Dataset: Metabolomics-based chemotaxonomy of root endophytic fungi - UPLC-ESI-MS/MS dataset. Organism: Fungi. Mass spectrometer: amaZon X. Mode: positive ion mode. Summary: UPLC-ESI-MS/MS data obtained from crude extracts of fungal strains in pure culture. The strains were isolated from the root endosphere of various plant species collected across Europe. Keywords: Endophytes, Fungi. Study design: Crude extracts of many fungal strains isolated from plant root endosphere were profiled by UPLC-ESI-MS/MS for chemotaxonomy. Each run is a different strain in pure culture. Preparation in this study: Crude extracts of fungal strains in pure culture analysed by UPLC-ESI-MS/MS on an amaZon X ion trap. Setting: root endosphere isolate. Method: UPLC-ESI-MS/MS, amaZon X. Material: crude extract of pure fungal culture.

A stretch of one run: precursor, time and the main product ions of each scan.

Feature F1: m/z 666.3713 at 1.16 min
mzs = { 310.8663,333.9881,335.0254,336.0218,503.9281,510.8676,522.7717,552.2217,553.3004,608.3303 };
intensities = { 234,1000,701,777,246,208,191,601,257,843 };

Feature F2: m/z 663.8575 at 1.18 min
mzs = { 333.9422,425.9343,495.0193,496.0890,551.1780,552.1240,607.3347,608.3302,618.2410,643.6487 };
intensities = { 188,104,101,109,452,191,1000,270,97,77 };

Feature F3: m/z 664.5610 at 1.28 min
mzs = { 333.9382,334.9701,495.1715,496.1169,497.1076,550.9091,551.2414,552.2310,607.2860,608.3103 };
intensities = { 337,271,235,145,134,143,700,124,1000,342 };

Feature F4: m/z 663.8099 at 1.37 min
mzs = { 334.0027,495.0692,496.1135,550.9141,551.2120,552.1602,571.0865,587.9280,591.2690,607.2825 };
intensities = { 230,122,118,70,406,236,68,70,86,1000 };

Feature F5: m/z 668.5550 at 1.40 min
mzs = { 195.1784,309.9087,334.9834,335.9268,336.9709,337.9760,411.9669,649.4717,650.4058,651.1349 };
intensities = { 319,377,670,1000,394,489,318,653,330,328 };

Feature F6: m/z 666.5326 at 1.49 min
mzs = { 292.0557,333.9855,334.9996,335.9916,338.0707,495.0857,552.2209,581.9592,608.2947,609.3165 };
intensities = { 210,870,1000,982,300,228,626,176,542,445 };

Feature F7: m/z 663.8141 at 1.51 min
mzs = { 320.0530,334.0624,424.1815,495.1617,496.1629,551.2483,552.2330,607.3194,608.3475,646.1571 };
intensities = { 141,367,127,199,372,634,361,1000,127,157 };

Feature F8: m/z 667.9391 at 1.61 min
mzs = { 309.9623,315.9594,334.0131,335.9340,336.9581,410.9481,593.2436,649.0938,649.3840,650.3855 };
intensities = { 201,197,350,1000,233,155,238,271,224,222 };

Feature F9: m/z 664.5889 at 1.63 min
mzs = { 333.9987,334.9266,424.8681,495.0937,551.1680,552.2391,607.0106,607.3037,608.2439,608.4365 };
intensities = { 608,180,178,307,1000,540,230,854,225,174 };

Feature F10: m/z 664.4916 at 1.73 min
mzs = { 330.9663,331.9254,332.8820,334.0458,495.0383,551.2256,552.2485,553.0676,607.2852,608.3072 };
intensities = { 99,248,90,174,204,359,144,125,1000,300 };

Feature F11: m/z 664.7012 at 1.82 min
mzs = { 331.9995,333.9276,334.9488,382.0468,495.1698,551.2070,552.1958,607.2877,608.2864,609.2667 };
intensities = { 142,377,203,161,196,402,153,1000,339,193 };

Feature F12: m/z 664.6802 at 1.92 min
mzs = { 331.8817,332.0923,333.9758,334.9284,495.1533,551.2533,552.2338,607.3517,608.3055,611.0225 };
intensities = { 214,129,475,235,154,624,373,1000,280,122 };

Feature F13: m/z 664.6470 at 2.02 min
mzs = { 307.9633,334.0078,335.0037,495.1136,551.2712,552.0973,555.3033,588.0532,607.3668,608.3380 };
intensities = { 152,249,358,523,911,319,147,157,1000,467 };

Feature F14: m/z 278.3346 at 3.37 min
mzs = { 121.0214,133.0787,147.9593,158.0218,172.8969,175.1150,249.0530,260.0140,260.1814,261.0383 };
intensities = { 301,1000,441,389,270,291,298,420,381,380 };

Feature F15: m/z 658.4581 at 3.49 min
mzs = { 248.1154,278.0447,280.0743,334.9979,335.9543,378.8718,610.0677,611.2132,611.8974,612.1454 };
intensities = { 141,688,221,1000,139,139,140,150,234,580 };

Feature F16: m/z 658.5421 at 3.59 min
mzs = { 335.1024,380.8970,434.1780,520.3047,622.1308,623.1075,639.1766,640.0733,642.2770,649.4296 };
intensities = { 1000,635,752,795,599,693,966,571,567,724 };

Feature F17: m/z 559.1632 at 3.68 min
mzs = { 290.9515,291.9103,303.0009,350.7094,465.1779,492.9077,497.9601,509.9340,512.8492,520.9425 };
intensities = { 1000,159,62,102,61,65,83,91,80,76 };

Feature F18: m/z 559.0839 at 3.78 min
mzs = { 417.8042,456.9352,463.8659,513.4916,521.8458,526.1198,538.8379,540.0275,541.1227,542.1212 };
intensities = { 377,390,373,363,405,377,390,1000,878,998 };

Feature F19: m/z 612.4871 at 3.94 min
mzs = { 278.1415,280.0349,288.9188,327.9332,330.1054,331.0217,334.9444,478.0268,566.2404,595.3895 };
intensities = { 729,399,126,161,128,158,1000,157,106,136 };

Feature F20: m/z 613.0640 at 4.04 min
mzs = { 328.7720,330.0542,539.0217,575.2712,576.1614,577.1763,577.4285,593.1033,596.2206,601.9626 };
intensities = { 395,591,390,293,536,368,321,1000,500,346 };

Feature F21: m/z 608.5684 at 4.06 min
mzs = { 324.9193,326.9504,533.1352,547.2494,572.1023,589.1666,589.8763,590.0995,591.1813,592.1169 };
intensities = { 74,83,116,102,96,119,159,283,1000,117 };

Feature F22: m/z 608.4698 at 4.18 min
mzs = { 309.9697,310.8660,319.8967,331.9911,349.0852,535.2725,535.4979,588.1957,591.3004,592.2301 };
intensities = { 454,308,271,269,318,250,398,822,1000,297 };

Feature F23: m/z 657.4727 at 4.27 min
mzs = { 339.8968,388.7563,403.9281,486.0515,545.2406,622.1774,638.0129,639.0720,639.9937,640.1879 };
intensities = { 112,144,111,112,110,114,273,1000,182,98 };

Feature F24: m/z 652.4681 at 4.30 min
mzs = { 333.9413,443.9592,474.5585,560.3463,592.3004,615.0536,620.2106,632.1990,634.0472,635.3008 };
intensities = { 495,345,344,617,583,469,384,562,753,1000 };

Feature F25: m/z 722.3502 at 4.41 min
mzs = { 404.8546,414.0907,439.8654,453.9700,456.9929,576.3268,704.3777,705.4031,706.4191,720.3356 };
intensities = { 109,110,121,190,112,284,1000,711,110,112 };

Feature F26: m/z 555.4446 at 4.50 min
mzs = { 286.9907,289.0206,301.0220,321.8656,363.4115,473.8657,478.1480,520.8345,533.5589,536.0612 };
intensities = { 889,917,1000,571,512,581,458,574,706,532 };

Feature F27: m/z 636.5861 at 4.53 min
mzs = { 339.0538,466.7425,560.1626,561.1476,571.0776,599.0859,599.9779,617.3124,617.9044,618.1631 };
intensities = { 497,608,1000,548,499,561,662,770,567,586 };

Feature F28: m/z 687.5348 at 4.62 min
mzs = { 315.0909,316.0734,361.0175,507.1320,525.1448,526.1217,651.2438,669.2119,669.3931,670.1399 };
intensities = { 1000,260,149,413,303,181,195,603,195,145 };

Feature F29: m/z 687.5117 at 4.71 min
mzs = { 215.9785,315.0990,433.9984,489.1357,490.1248,507.1837,523.0452,528.1014,651.2389,669.2538 };
intensities = { 272,1000,281,559,339,911,302,406,493,916 };

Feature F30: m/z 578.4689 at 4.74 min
mzs = { 513.0372,528.0402,529.0105,530.1537,531.1842,548.2301,558.1326,559.0560,560.1980,561.2073 };
intensities = { 240,375,458,248,254,401,1000,621,364,324 };

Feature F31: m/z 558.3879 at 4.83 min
mzs = { 241.9223,290.9758,510.0006,510.2524,522.1129,528.0092,538.0381,539.0466,540.0862,541.1031 };
intensities = { 97,230,146,118,209,190,166,113,1000,460 };

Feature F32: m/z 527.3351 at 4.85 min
mzs = { 218.0453,219.1125,274.9432,276.0197,278.0087,288.0234,317.1421,507.0942,509.1891,510.1701 };
intensities = { 926,175,1000,179,189,147,229,551,809,439 };

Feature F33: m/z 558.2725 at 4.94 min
mzs = { 236.0533,288.9272,290.9419,494.0988,508.0212,528.3153,531.2063,538.0613,540.0510,541.1336 };
intensities = { 271,233,210,251,186,183,189,230,1000,417 };

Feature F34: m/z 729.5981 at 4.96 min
mzs = { 315.1076,505.2345,531.1695,532.2920,549.1854,550.1744,567.2118,693.2373,711.3057,712.3228 };
intensities = { 687,192,336,232,827,354,713,256,1000,398 };

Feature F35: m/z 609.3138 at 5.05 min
mzs = { 262.0690,316.0219,317.0102,405.0843,589.2200,592.2296 };
intensities = { 46,1000,146,55,115,31 };

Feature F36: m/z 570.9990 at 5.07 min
mzs = { 218.0607,262.0516,263.0683,551.1978,552.1603,553.1968 };
intensities = { 101,1000,101,155,55,117 };

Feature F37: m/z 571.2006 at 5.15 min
mzs = { 217.9852,262.0431,263.0466,407.0161,551.1433,552.2092,553.2285,554.0380 };
intensities = { 32,1000,127,39,111,58,50,47 };

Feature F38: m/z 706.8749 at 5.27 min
mzs = { 385.1455,398.1613,399.2048,560.2802,561.2969,562.2713 };
intensities = { 33,353,73,1000,320,91 };

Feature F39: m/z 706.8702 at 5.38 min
mzs = { 380.0608,398.1602,399.1684,560.3005,561.2791,562.3024 };
intensities = { 34,261,94,1000,342,66 };

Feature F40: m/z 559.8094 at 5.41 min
mzs = { 380.1946,398.1537,405.0753,505.0240,524.0586,540.1356,540.9564,541.3373,542.2188,543.1201 };
intensities = { 297,382,230,242,473,1000,461,292,751,632 };

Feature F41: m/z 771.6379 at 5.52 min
mzs = { 315.1043,361.0905,523.1021,573.1617,591.2411,609.2457,712.2484,735.2484,753.2775,754.4134 };
intensities = { 567,458,492,317,576,1000,517,229,858,286 };

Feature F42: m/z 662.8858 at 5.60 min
mzs = { 342.9100,451.0371,607.1743,625.1789,626.1302,627.1660,643.1538,644.0654,644.3743,645.2369 };
intensities = { 1000,161,150,262,196,120,276,255,136,211 };

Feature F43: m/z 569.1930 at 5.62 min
mzs = { 260.0756,261.0424,262.0552,264.0997,306.0065,405.0391,549.1539 };
intensities = { 734,101,61,1000,190,51,35 };

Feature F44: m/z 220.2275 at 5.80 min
mzs = { 105.0476 };
intensities = { 1000 };

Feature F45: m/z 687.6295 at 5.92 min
mzs = { 315.0876,360.0835,525.1909,650.2501,652.2311,667.3065,668.2526,669.2789,670.2278,671.2908 };
intensities = { 50,53,66,46,61,110,112,1000,393,60 };

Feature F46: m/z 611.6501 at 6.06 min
mzs = { 260.0736,261.1136,262.0367,405.1064,406.0794,450.1295,574.1304,591.2483,592.1973,593.2025 };
intensities = { 1000,152,41,213,39,120,33,91,58,82 };

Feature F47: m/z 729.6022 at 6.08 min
mzs = { 315.0846,568.2277,666.3000,676.3158,693.3167,694.3590,709.3624,710.3351,711.3054,712.2957 };
intensities = { 64,116,91,99,131,100,100,111,1000,538 };

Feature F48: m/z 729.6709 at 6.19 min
mzs = { 360.0648,567.2429,675.2828,692.2967,693.3420,694.3815,709.3896,710.3796,711.2989,712.2699 };
intensities = { 64,71,54,92,144,72,91,279,1000,418 };

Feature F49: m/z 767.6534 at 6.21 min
mzs = { 660.2640,678.2800,679.2776,705.3773,711.3045,729.2750,747.3164,748.3356,749.3870,750.3920 };
intensities = { 414,586,225,222,266,484,714,550,1000,748 };

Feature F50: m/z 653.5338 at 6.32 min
mzs = { 260.0384,261.0783,405.0746,633.2628,634.2516,635.2578,636.2904 };
intensities = { 1000,142,142,58,52,65,45 };

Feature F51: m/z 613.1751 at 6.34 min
mzs = { 262.0723,263.0718,553.1619,577.1227,582.1810,592.2463,593.2334,594.2084,595.1720,596.1518 };
intensities = { 1000,119,175,112,193,272,320,277,400,108 };

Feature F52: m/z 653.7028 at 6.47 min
mzs = { 260.0456,261.0588,262.0815,405.0901,406.0256,417.9874,634.2747,635.2128,636.2800 };
intensities = { 1000,210,120,262,37,49,60,39,51 };

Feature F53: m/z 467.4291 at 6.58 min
mzs = { 232.0533,234.0326,234.9645,282.9280,421.9350,432.2094,434.0440,439.9726,448.1411,450.1922 };
intensities = { 82,1000,116,93,93,83,93,197,284,182 };

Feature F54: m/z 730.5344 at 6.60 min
mzs = { 550.2032,568.2756,658.2795,676.2465,694.3232,695.2899,710.3471,711.3397,712.3197,713.3213 };
intensities = { 152,162,129,178,346,133,342,511,1000,554 };

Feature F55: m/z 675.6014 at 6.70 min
mzs = { 374.9804,392.9805,527.0596,545.1326,579.1643,597.1937,613.1710,615.1973,655.2410,657.2228 };
intensities = { 350,287,325,337,235,472,327,1000,265,214 };

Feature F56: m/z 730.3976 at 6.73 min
mzs = { 550.2686,567.2400,568.2729,569.2088,676.3023,694.2961,710.4272,711.4056,712.3376,713.2594 };
intensities = { 33,41,65,33,30,81,112,269,1000,133 };

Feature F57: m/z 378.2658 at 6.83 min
mzs = { 171.9602,172.9998,300.0468,312.0121,350.0211,351.0287,360.0435 };
intensities = { 1000,70,46,155,210,56,111 };

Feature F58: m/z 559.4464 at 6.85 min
mzs = { 278.0826,349.0352,359.0138,397.9900,455.0833,499.1362,500.1021,540.1000,541.1261,542.1249 };
intensities = { 118,136,284,116,112,1000,277,225,985,435 };

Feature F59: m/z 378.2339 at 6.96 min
mzs = { 171.9323,172.9510,234.0483,245.1120,264.0595,265.0356,312.0450,349.9955,351.0086,359.9776 };
intensities = { 1000,75,52,54,361,82,183,185,60,105 };

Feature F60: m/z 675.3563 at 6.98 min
mzs = { 374.9765,392.9846,509.0725,527.0447,533.1548,545.0787,579.1680,597.1837,615.1880,616.1693 };
intensities = { 600,437,430,749,298,676,622,670,1000,291 };
